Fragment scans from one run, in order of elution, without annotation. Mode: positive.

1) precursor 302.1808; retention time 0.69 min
Mass: 79.0089, 84.0369, 86.0526, 102.0499, 104.0078, 107.0445, 110.0319, 112.0361, 119.0477, 122.0334, 123.0408, 123.0780, 124.0413, 124.0836, 126.0540, 128.0696, 130.0162, 131.0504, 133.0650, 136.0391, 145.0160, 147.0130, 150.9957, 158.0290, 158.0501, 160.0455, 177.0609, 186.0434, 188.0639, 202.0793, 204.0717, 215.1094, 239.1271, 300.1041, 300.1540, 302.1790
Abund: 55, 158, 48, 999, 47, 62, 67, 50, 65, 50, 94, 454, 62, 65, 47, 98, 53, 53, 57, 51, 51, 74, 50, 51, 69, 67, 47, 51, 53, 74, 62, 48, 65, 61, 132, 289

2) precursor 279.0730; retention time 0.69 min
Mass: 80.9988, 82.0064, 110.0312, 122.0335, 123.0415, 124.0483, 137.0477, 144.0135, 147.0579, 160.0110, 165.0466, 204.0887, 221.1153, 251.0746, 253.0913, 253.1448, 279.0731
Abund: 60, 45, 104, 160, 999, 116, 21, 27, 17, 14, 45, 12, 21, 10, 17, 20, 15

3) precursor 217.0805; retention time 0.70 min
Mass: 70.9083, 85.0197, 90.9031, 91.0112, 92.0030, 95.0063, 102.0141, 105.0286, 107.0466, 110.0251, 112.0373, 117.0305, 122.0334, 123.0430, 131.9414, 132.0432, 132.9208, 134.0251, 136.0232, 140.0411, 144.0438, 145.0529, 146.9420, 147.0188, 149.9272, 150.9368, 152.0714, 156.0482, 158.0569, 167.0607, 168.9494, 172.0601, 173.0417, 173.9565, 198.0830, 217.0796
Abund: 38, 35, 84, 78, 31, 40, 33, 31, 35, 48, 52, 57, 31, 51, 30, 39, 32, 35, 30, 30, 38, 60, 38, 46, 37, 122, 31, 41, 39, 36, 39, 43, 30, 31, 88, 999

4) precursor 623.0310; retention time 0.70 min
Mass: 261.1118, 281.0887, 289.9257, 331.9398, 351.9474, 393.9611, 413.9664, 415.9634, 455.9810, 457.9762, 475.9875, 477.9834, 540.0026, 541.0042, 558.0139, 623.0320
Abund: 45, 38, 51, 86, 69, 162, 106, 108, 174, 61, 174, 329, 806, 93, 265, 999

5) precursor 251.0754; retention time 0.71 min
Mass: 80.9999, 105.0317, 122.0324, 123.0415, 124.0463, 126.0013, 131.0504, 136.0775, 137.0465, 147.0474, 152.0032, 160.0806, 162.0704, 163.0548, 165.0149, 176.0556, 178.0152, 179.0220, 180.0290, 181.0183, 183.0297, 190.0707, 192.0319, 203.9147, 210.0442, 211.0462, 212.0386, 220.0534, 221.0561, 221.1143, 231.1278, 232.1083, 234.0462, 249.1118, 249.1748, 251.0760
Abund: 65, 36, 65, 839, 109, 29, 27, 37, 34, 33, 41, 27, 89, 27, 38, 37, 69, 508, 44, 28, 119, 33, 195, 57, 999, 99, 31, 585, 93, 31, 28, 34, 57, 63, 308, 710

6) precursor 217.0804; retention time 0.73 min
Mass: 104.9931, 105.0288, 109.0220, 115.0140, 121.0616, 123.0547, 128.0161, 128.0391, 128.0883, 129.0353, 130.0385, 133.0650, 134.0228, 139.0410, 141.0338, 146.9448, 146.9860, 149.0304, 150.9355, 151.9406, 152.9389, 155.0272, 157.0491, 158.0525, 162.0582, 167.9408, 168.0765, 168.9488, 172.0506, 173.9555, 187.0544, 190.0944, 192.9429, 200.0298, 200.0802, 217.0808
Abund: 35, 24, 38, 27, 26, 26, 20, 20, 20, 20, 27, 29, 21, 24, 25, 24, 21, 24, 136, 26, 25, 35, 38, 34, 22, 28, 22, 30, 37, 46, 21, 27, 21, 41, 26, 999

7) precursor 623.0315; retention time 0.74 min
Mass: 269.9189, 289.9260, 331.9416, 351.9473, 353.9417, 393.9609, 413.9680, 415.9641, 455.9800, 457.9730, 475.9873, 477.9837, 478.9824, 540.0022, 541.0070, 558.0141, 623.0327
Abund: 34, 43, 77, 52, 44, 135, 96, 91, 152, 37, 159, 305, 38, 766, 87, 261, 999

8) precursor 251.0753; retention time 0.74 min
Mass: 81.0010, 82.0053, 105.0304, 109.0209, 120.0411, 122.0329, 123.0418, 124.0454, 130.0354, 135.0314, 147.0475, 151.0424, 152.0045, 165.0190, 176.0540, 178.0144, 179.0227, 180.0253, 183.0307, 190.0703, 192.0318, 203.0267, 203.9128, 204.9193, 210.0447, 211.0473, 212.0437, 216.1137, 220.0538, 221.0560, 222.0486, 233.0636, 234.0475, 249.1156, 249.1748, 251.0753
Abund: 37, 87, 28, 28, 38, 83, 639, 78, 24, 31, 26, 25, 37, 69, 30, 36, 423, 74, 163, 33, 184, 56, 96, 44, 999, 40, 59, 26, 593, 69, 37, 26, 43, 48, 115, 738

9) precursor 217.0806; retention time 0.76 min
Mass: 102.9544, 108.9111, 115.0133, 123.0432, 129.0337, 132.9232, 138.9865, 142.0909, 144.0447, 146.0617, 150.9358, 155.0267, 157.0426, 168.9495, 170.0649, 173.0414, 173.9565, 174.0240, 174.9553, 175.0554, 189.0430, 199.0676, 200.0846, 201.0472, 203.0498, 217.0809
Abund: 29, 27, 27, 53, 31, 105, 48, 27, 26, 40, 148, 35, 30, 56, 28, 36, 23, 28, 24, 31, 24, 37, 32, 28, 29, 999

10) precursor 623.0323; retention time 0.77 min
Mass: 287.9311, 289.9267, 290.9104, 331.9398, 351.9471, 353.9433, 373.9531, 393.9601, 395.9571, 413.9672, 415.9640, 455.9809, 457.9766, 475.9874, 477.9843, 478.9810, 540.0029, 541.0066, 558.0149, 559.0161, 623.0322
Abund: 38, 54, 44, 84, 66, 44, 35, 165, 39, 106, 106, 165, 59, 204, 336, 44, 953, 91, 304, 37, 999

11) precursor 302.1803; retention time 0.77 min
Mass: 81.0232, 84.0360, 91.0101, 95.0424, 102.0497, 103.0511, 105.0296, 106.0266, 107.0079, 111.0025, 112.0114, 123.0421, 123.0791, 126.9938, 128.0715, 133.0613, 143.0533, 144.0152, 147.0841, 148.0799, 157.0722, 170.0507, 178.0607, 184.1399, 197.0714, 228.1187, 241.1096, 243.0977, 245.1117, 254.1134, 266.1133, 284.1170, 285.1462, 300.1044, 300.1538, 302.1801
Abund: 80, 42, 32, 51, 999, 33, 51, 40, 55, 42, 63, 95, 319, 29, 79, 63, 28, 30, 42, 29, 30, 32, 36, 30, 29, 31, 39, 42, 53, 31, 37, 52, 32, 31, 70, 168

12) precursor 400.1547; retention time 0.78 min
Mass: 80.9987, 104.0295, 110.0305, 115.9194, 116.0297, 122.0334, 123.0410, 124.0499, 129.9962, 133.9341, 136.0377, 139.0642, 147.0240, 167.0622, 168.0686, 178.0928, 185.0660, 188.0441, 201.0997, 204.0786, 217.0792, 222.0480, 226.0896, 234.0562, 236.0831, 243.0803, 251.0690, 253.0925, 267.0996, 274.0823, 281.0888, 290.1447, 355.1978, 398.1827
Abund: 33, 34, 28, 43, 56, 198, 249, 84, 33, 33, 33, 255, 60, 999, 77, 28, 27, 33, 34, 55, 67, 40, 39, 47, 36, 31, 32, 43, 52, 30, 55, 29, 27, 40

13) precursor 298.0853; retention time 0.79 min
Mass: 81.0236, 110.0318, 112.0101, 122.0335, 123.0414, 124.0486, 126.9949, 130.9777, 134.0288, 136.0265, 137.0464, 138.0305, 138.0597, 139.0622, 144.0145, 150.0363, 162.0591, 164.0603, 165.0467, 167.0604, 177.0867, 181.0113, 221.1178, 223.0738, 237.1147, 251.0747, 253.0919, 254.0940, 263.0744, 269.0868, 281.0901, 282.0902, 283.0900, 296.1174, 296.1455, 298.0840
Abund: 62, 781, 128, 999, 760, 409, 74, 67, 56, 104, 151, 88, 69, 200, 203, 61, 71, 93, 103, 117, 66, 75, 153, 69, 74, 99, 574, 155, 71, 88, 622, 130, 80, 59, 64, 60

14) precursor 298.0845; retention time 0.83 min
Mass: 81.0000, 106.9575, 107.0449, 110.0312, 112.0111, 120.0457, 122.0337, 123.0419, 124.0495, 128.0338, 133.0499, 136.0256, 137.0463, 139.0611, 144.0128, 163.0661, 164.0575, 167.0612, 174.0748, 188.0896, 205.0305, 221.1181, 223.0775, 249.1164, 251.0772, 252.0896, 253.0906, 254.0916, 263.0768, 279.1198, 280.1711, 281.0880, 282.0919, 283.0857, 296.1368, 298.0867
Abund: 67, 75, 44, 846, 58, 46, 517, 999, 362, 44, 50, 58, 153, 196, 218, 69, 99, 154, 45, 47, 46, 136, 104, 76, 77, 57, 413, 57, 50, 55, 47, 721, 99, 58, 68, 54

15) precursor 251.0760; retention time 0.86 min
Mass: 91.0109, 105.0303, 107.0464, 123.0418, 126.0019, 133.0669, 135.0298, 136.9809, 146.0313, 152.0069, 165.0172, 176.0950, 179.0224, 181.0180, 183.0302, 186.1005, 188.0686, 192.0306, 192.1113, 203.0225, 203.9126, 204.0868, 204.9199, 205.1126, 210.0450, 211.0478, 212.0453, 219.0465, 220.0540, 221.0575, 233.0635, 233.1047, 234.0461, 249.1450, 249.1740, 251.0756
Abund: 26, 19, 18, 120, 26, 22, 34, 20, 19, 28, 51, 19, 421, 22, 160, 23, 18, 186, 27, 23, 47, 21, 44, 25, 999, 74, 25, 36, 615, 37, 36, 20, 32, 20, 30, 666

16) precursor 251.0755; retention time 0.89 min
Mass: 98.9838, 105.0285, 110.0300, 123.0438, 133.0654, 135.0319, 137.0246, 148.0801, 150.0228, 151.0013, 152.0094, 153.0098, 162.0591, 165.0155, 175.0580, 178.0149, 179.0219, 180.0286, 183.0305, 191.0634, 192.0308, 193.0320, 203.0287, 204.9185, 210.0449, 211.0476, 212.0444, 219.0470, 219.1004, 220.0535, 221.0584, 231.1185, 234.0463, 249.1386, 249.1761, 251.0760
Abund: 28, 34, 26, 49, 27, 36, 18, 20, 23, 26, 46, 27, 47, 37, 31, 70, 500, 65, 151, 24, 211, 19, 38, 28, 999, 168, 57, 26, 25, 726, 64, 30, 40, 28, 41, 703

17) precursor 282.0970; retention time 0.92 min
Mass: 80.9985, 82.0068, 96.0120, 107.0202, 110.0313, 111.0353, 122.0331, 123.0414, 124.0490, 125.0521, 137.0473, 139.0620, 144.0138, 148.0597, 161.0565, 162.0596, 163.0610, 165.0483, 167.0636, 174.0711, 178.0567, 189.0863, 203.1088, 204.0863, 205.0911, 219.1026, 221.1156, 223.0781, 233.0626, 249.1133, 251.0774, 253.0912, 254.0959, 282.0948
Abund: 10, 31, 11, 15, 478, 24, 71, 999, 599, 64, 108, 50, 63, 17, 10, 21, 19, 14, 22, 16, 10, 11, 11, 61, 11, 18, 132, 52, 17, 32, 18, 167, 21, 22

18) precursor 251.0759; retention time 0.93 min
Mass: 81.0241, 95.0057, 105.0281, 119.0459, 121.0259, 123.0438, 125.9989, 135.0313, 146.0399, 148.0420, 150.9980, 152.0089, 161.0582, 162.9860, 165.0159, 176.0753, 178.0121, 179.0220, 180.0289, 183.0300, 192.0314, 193.0370, 203.0237, 203.9145, 204.9206, 210.0450, 211.0474, 212.0419, 219.0447, 220.0533, 221.0575, 222.0522, 233.0624, 234.0486, 249.0986, 251.0756
Abund: 26, 20, 20, 28, 21, 31, 29, 34, 24, 18, 30, 21, 21, 20, 34, 21, 49, 385, 62, 140, 129, 20, 20, 50, 46, 999, 91, 20, 36, 658, 85, 32, 38, 53, 19, 612

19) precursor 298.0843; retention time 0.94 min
Mass: 80.9979, 81.0246, 82.0042, 89.0174, 101.9953, 102.0495, 110.0309, 111.0338, 122.0328, 123.0414, 123.0766, 124.0485, 125.0540, 136.0266, 137.0480, 138.0328, 139.0621, 141.9991, 144.0132, 148.0529, 155.0166, 164.0619, 167.0635, 204.0856, 206.0536, 207.0509, 221.1150, 223.0806, 235.0744, 249.1155, 251.0737, 253.0919, 254.0965, 264.0726, 281.0886, 282.0918
Abund: 75, 44, 85, 92, 54, 96, 918, 62, 322, 999, 43, 719, 93, 71, 121, 71, 146, 85, 345, 50, 43, 94, 155, 85, 49, 48, 61, 117, 45, 48, 177, 764, 153, 50, 885, 118

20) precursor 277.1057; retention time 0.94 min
Mass: 91.0107, 101.0172, 110.0306, 113.0235, 120.0412, 121.0616, 122.0323, 123.0432, 124.0386, 137.0231, 141.0160, 144.0705, 147.0579, 148.9902, 158.0611, 163.0550, 163.0733, 165.0180, 171.0885, 184.9429, 190.0577, 191.0246, 213.0771, 215.0876, 220.0577, 230.0925, 233.0678, 233.1419, 234.9330, 242.0834, 251.0727, 259.0961, 260.0982, 275.0820, 275.1290, 277.1067
Abund: 67, 84, 147, 82, 89, 83, 106, 223, 93, 71, 68, 126, 999, 127, 62, 65, 66, 64, 92, 64, 65, 74, 112, 65, 83, 66, 68, 61, 168, 101, 158, 931, 146, 69, 150, 152

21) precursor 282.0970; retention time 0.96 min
Mass: 80.9991, 82.0078, 107.0203, 110.0313, 111.0341, 122.0339, 123.0414, 124.0490, 125.0517, 137.0470, 139.0618, 144.0135, 145.0652, 148.0609, 163.0677, 165.0463, 167.0618, 173.0635, 203.1019, 204.0878, 205.0896, 219.1010, 221.1160, 222.1174, 223.0794, 233.0646, 249.1162, 253.0912, 254.0954, 266.1545, 280.1706, 282.0942
Abund: 15, 17, 12, 450, 28, 79, 999, 598, 29, 147, 53, 65, 13, 13, 13, 10, 25, 13, 12, 67, 17, 14, 144, 30, 40, 12, 18, 207, 23, 11, 12, 15

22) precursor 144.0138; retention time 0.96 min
Mass: 70.9449, 84.9669, 91.0110, 98.9837, 111.9821, 112.9899, 113.9938, 114.9855, 115.0152, 117.0252, 119.9821, 126.0002, 127.0007, 138.9813, 142.0361, 144.0144
Abund: 14, 64, 22, 23, 336, 999, 82, 40, 26, 28, 14, 215, 16, 17, 23, 323

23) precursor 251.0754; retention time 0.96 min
Mass: 98.9832, 115.0137, 122.0342, 123.0425, 125.9994, 135.0330, 149.0638, 159.0855, 160.0833, 163.0585, 165.0207, 178.0132, 179.0221, 180.0253, 183.0289, 184.0329, 188.0734, 189.0763, 192.0326, 203.0283, 203.9121, 204.9268, 205.0950, 210.0445, 211.0466, 212.0409, 217.0787, 219.0462, 220.0532, 221.0580, 222.0519, 233.0640, 234.0457, 234.9291, 249.1014, 251.0754
Abund: 21, 16, 22, 38, 47, 32, 15, 22, 23, 23, 22, 25, 383, 61, 139, 16, 21, 26, 219, 21, 32, 18, 15, 999, 130, 29, 17, 15, 507, 37, 46, 18, 50, 17, 21, 571

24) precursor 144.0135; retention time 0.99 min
Mass: 70.9437, 72.9583, 79.9992, 84.9670, 91.0079, 96.9691, 98.9830, 100.9021, 105.0038, 111.9820, 112.9900, 113.9943, 114.9866, 115.0139, 125.9990, 127.0046, 129.0077, 144.0135
Abund: 23, 16, 16, 26, 43, 23, 21, 17, 28, 352, 999, 41, 22, 30, 283, 34, 16, 392

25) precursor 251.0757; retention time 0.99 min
Mass: 89.0138, 105.0292, 123.0443, 135.0329, 145.0664, 150.9997, 156.0195, 160.0785, 165.0187, 178.0128, 179.0226, 180.0271, 183.0305, 185.9006, 187.0584, 188.0489, 188.0722, 189.0749, 192.0317, 193.0335, 203.9122, 204.0251, 204.9197, 210.0451, 211.0467, 212.0413, 219.0475, 220.0537, 221.0586, 222.0537, 231.0904, 233.0632, 234.0481, 234.9265, 249.1124, 251.0762
Abund: 18, 26, 42, 23, 26, 20, 21, 17, 41, 38, 443, 23, 99, 22, 17, 17, 17, 18, 184, 39, 49, 16, 56, 999, 99, 42, 40, 658, 76, 18, 20, 20, 47, 35, 29, 690

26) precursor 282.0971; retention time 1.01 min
Mass: 80.9996, 82.0067, 107.0179, 110.0316, 111.0333, 114.9822, 122.0345, 123.0416, 124.0491, 125.0504, 137.0472, 138.0526, 139.0627, 144.0141, 147.0545, 162.0603, 163.0559, 164.0705, 165.0472, 167.0620, 174.0692, 189.0859, 204.0867, 221.1154, 222.1199, 223.0779, 233.0627, 237.1099, 249.1131, 251.0758, 253.0917, 254.0970, 255.0925, 280.1059, 280.1693, 282.0951
Abund: 20, 18, 24, 527, 32, 16, 92, 999, 680, 32, 121, 17, 61, 75, 14, 14, 15, 13, 41, 47, 16, 21, 73, 121, 19, 52, 20, 28, 23, 19, 181, 19, 13, 16, 29, 17

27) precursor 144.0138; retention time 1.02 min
Mass: 70.9468, 72.8888, 84.9634, 91.0095, 92.0137, 97.9644, 104.0090, 108.9224, 111.9810, 112.9900, 113.9935, 114.9874, 117.0201, 126.0009, 128.0126, 144.0130
Abund: 24, 15, 22, 45, 18, 26, 15, 14, 209, 999, 53, 39, 26, 236, 19, 191

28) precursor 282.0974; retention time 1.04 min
Mass: 80.9987, 82.0060, 96.0131, 110.0311, 111.0357, 112.9898, 114.9836, 122.0337, 123.0413, 124.0490, 125.0518, 137.0463, 138.0515, 139.0618, 140.0668, 144.0146, 147.0567, 154.0091, 163.0708, 165.0466, 167.0622, 169.0261, 186.0739, 192.0312, 204.0881, 206.0902, 219.1007, 221.1157, 222.1210, 223.0774, 247.0804, 249.1129, 253.0907, 254.0909, 280.1736, 282.0935
Abund: 30, 26, 16, 405, 31, 16, 13, 73, 999, 575, 38, 104, 13, 56, 12, 62, 15, 11, 15, 31, 31, 13, 11, 12, 71, 11, 22, 151, 19, 34, 17, 32, 165, 12, 20, 16

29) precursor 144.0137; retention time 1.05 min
Mass: 80.0029, 85.9755, 95.0026, 98.9812, 106.0322, 111.9824, 112.9897, 113.9922, 114.9884, 115.0157, 117.0185, 118.0239, 120.9691, 121.9824, 126.0009, 144.0132
Abund: 23, 21, 22, 33, 18, 468, 999, 91, 44, 56, 37, 21, 17, 18, 187, 315

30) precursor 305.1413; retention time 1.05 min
Mass: 83.0373, 95.0050, 121.0615, 122.0376, 123.0416, 124.0504, 126.0018, 130.0296, 130.0471, 132.0202, 133.0315, 135.0289, 143.0527, 144.0491, 147.0481, 150.0608, 151.0414, 157.0682, 167.0784, 173.0690, 178.9701, 185.0637, 190.0482, 200.0823, 215.1155, 227.1556, 263.8883, 269.1035, 281.0904, 287.1214, 303.1302, 305.1403
Abund: 51, 47, 50, 79, 106, 45, 66, 42, 58, 42, 49, 46, 45, 46, 39, 54, 48, 41, 50, 70, 38, 42, 51, 45, 43, 42, 61, 38, 42, 39, 105, 999

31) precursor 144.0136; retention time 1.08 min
Mass: 61.9569, 70.9474, 72.8884, 80.0029, 84.9674, 85.9738, 91.0094, 94.0182, 96.9676, 97.9627, 98.9830, 111.9819, 112.9899, 113.9780, 114.9855, 115.0144, 117.0179, 126.0009, 127.9962, 128.0114, 141.0324, 142.0301, 144.0144
Abund: 16, 19, 19, 47, 25, 30, 17, 13, 17, 19, 28, 415, 999, 38, 59, 27, 23, 242, 21, 18, 16, 28, 201

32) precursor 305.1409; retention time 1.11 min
Mass: 105.0288, 110.0300, 111.0048, 123.0423, 123.0842, 130.0270, 151.0824, 157.0684, 165.0048, 165.0413, 177.0674, 191.0513, 200.0874, 202.0963, 203.9163, 215.1180, 221.1218, 227.1555, 231.0958, 263.1206, 263.8884, 286.1593, 287.1253, 305.1417
Abund: 41, 65, 39, 67, 50, 41, 43, 43, 42, 40, 58, 58, 37, 37, 41, 40, 44, 42, 37, 45, 106, 62, 46, 999

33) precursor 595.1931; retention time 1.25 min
Mass: 110.0301, 123.0420, 124.0490, 125.0514, 221.1134, 233.0646, 237.1105, 249.1157, 253.0922, 253.9693, 281.0873, 282.0939, 283.0930, 294.1709, 299.1139, 314.0713, 315.0760, 316.0717, 563.2182, 595.1979
Abund: 238, 456, 374, 71, 105, 41, 67, 68, 282, 41, 999, 148, 149, 43, 46, 454, 62, 47, 60, 59

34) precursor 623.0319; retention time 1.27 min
Mass: 287.9309, 289.9271, 331.9394, 351.9488, 353.9431, 393.9610, 413.9675, 415.9630, 455.9796, 457.9760, 475.9878, 477.9839, 478.9818, 540.0032, 541.0059, 558.0148, 623.0321
Abund: 36, 42, 90, 62, 44, 163, 101, 96, 156, 37, 161, 287, 34, 778, 89, 282, 999

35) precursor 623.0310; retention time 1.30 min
Mass: 287.9299, 289.9257, 331.9402, 351.9455, 353.9425, 373.9544, 393.9604, 395.9574, 413.9667, 415.9631, 455.9809, 457.9767, 475.9881, 477.9839, 478.9821, 540.0031, 541.0054, 558.0135, 623.0325
Abund: 36, 69, 94, 65, 49, 37, 177, 41, 124, 119, 169, 56, 192, 323, 36, 869, 126, 308, 999

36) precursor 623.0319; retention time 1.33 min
Mass: 287.9299, 289.9254, 331.9391, 333.9361, 351.9468, 353.9425, 393.9595, 395.9559, 413.9685, 415.9640, 455.9810, 457.9771, 475.9878, 477.9835, 478.9844, 540.0026, 541.0041, 558.0146, 559.0175, 623.0312
Abund: 40, 47, 92, 38, 64, 39, 157, 36, 126, 114, 148, 43, 178, 339, 42, 797, 103, 296, 41, 999

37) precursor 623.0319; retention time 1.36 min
Mass: 287.9301, 289.9276, 331.9386, 351.9472, 353.9436, 393.9607, 413.9680, 415.9644, 455.9810, 457.9772, 475.9870, 477.9829, 478.9836, 540.0022, 541.0072, 558.0137, 623.0316
Abund: 36, 50, 92, 64, 37, 179, 118, 119, 173, 48, 204, 336, 43, 890, 114, 304, 999

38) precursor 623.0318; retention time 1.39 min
Mass: 287.9302, 289.9254, 331.9395, 351.9482, 353.9441, 393.9598, 413.9682, 415.9615, 455.9801, 457.9764, 475.9874, 477.9831, 478.9824, 540.0028, 541.0062, 558.0137, 623.0319
Abund: 35, 42, 85, 61, 36, 177, 110, 121, 140, 51, 151, 323, 35, 825, 96, 259, 999

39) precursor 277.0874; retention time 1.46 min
Mass: 80.9979, 93.0273, 110.0303, 120.9895, 122.0351, 123.0412, 129.0357, 134.0601, 143.0513, 147.0585, 148.0581, 148.9899, 151.0823, 164.0766, 165.0471, 172.0612, 173.0627, 177.0258, 178.0466, 179.0535, 201.0782, 201.9001, 202.0579, 203.9134, 204.9572, 215.0902, 216.0847, 216.1151, 218.0797, 231.1273, 234.9330, 251.0757, 259.0959, 262.1247, 275.0933, 275.1234
Abund: 63, 53, 60, 59, 96, 163, 57, 51, 85, 999, 74, 183, 61, 46, 54, 47, 67, 48, 53, 50, 52, 86, 48, 51, 46, 52, 51, 56, 66, 53, 138, 54, 289, 56, 130, 64

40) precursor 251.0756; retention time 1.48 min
Mass: 98.9843, 105.0282, 123.0420, 124.9909, 126.0001, 135.0306, 135.9846, 146.0392, 150.9987, 152.0077, 156.0162, 163.9964, 165.0154, 167.8864, 178.0143, 179.0221, 180.0255, 183.0300, 184.0354, 187.0671, 192.0318, 203.0226, 203.9127, 204.9175, 206.1272, 210.0444, 211.0468, 212.0467, 216.0359, 219.0444, 220.0540, 221.0577, 222.0504, 233.0641, 234.0489, 251.0755
Abund: 13, 15, 16, 12, 20, 46, 13, 23, 15, 38, 29, 11, 24, 11, 55, 556, 65, 153, 21, 11, 202, 24, 16, 19, 11, 999, 119, 20, 10, 49, 728, 77, 21, 50, 40, 578

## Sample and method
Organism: Pseudo-nitzschia multistriata
Acquired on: impact HD
Material: culture supernatant (exometabolome)
Extract: methanol; C18 solid phase extraction
Data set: Pseudo-nitzschia multistriata
Tags: Pseudo-nitzschia, Natural Products, Endometabolome, Exometabolome
MassIVE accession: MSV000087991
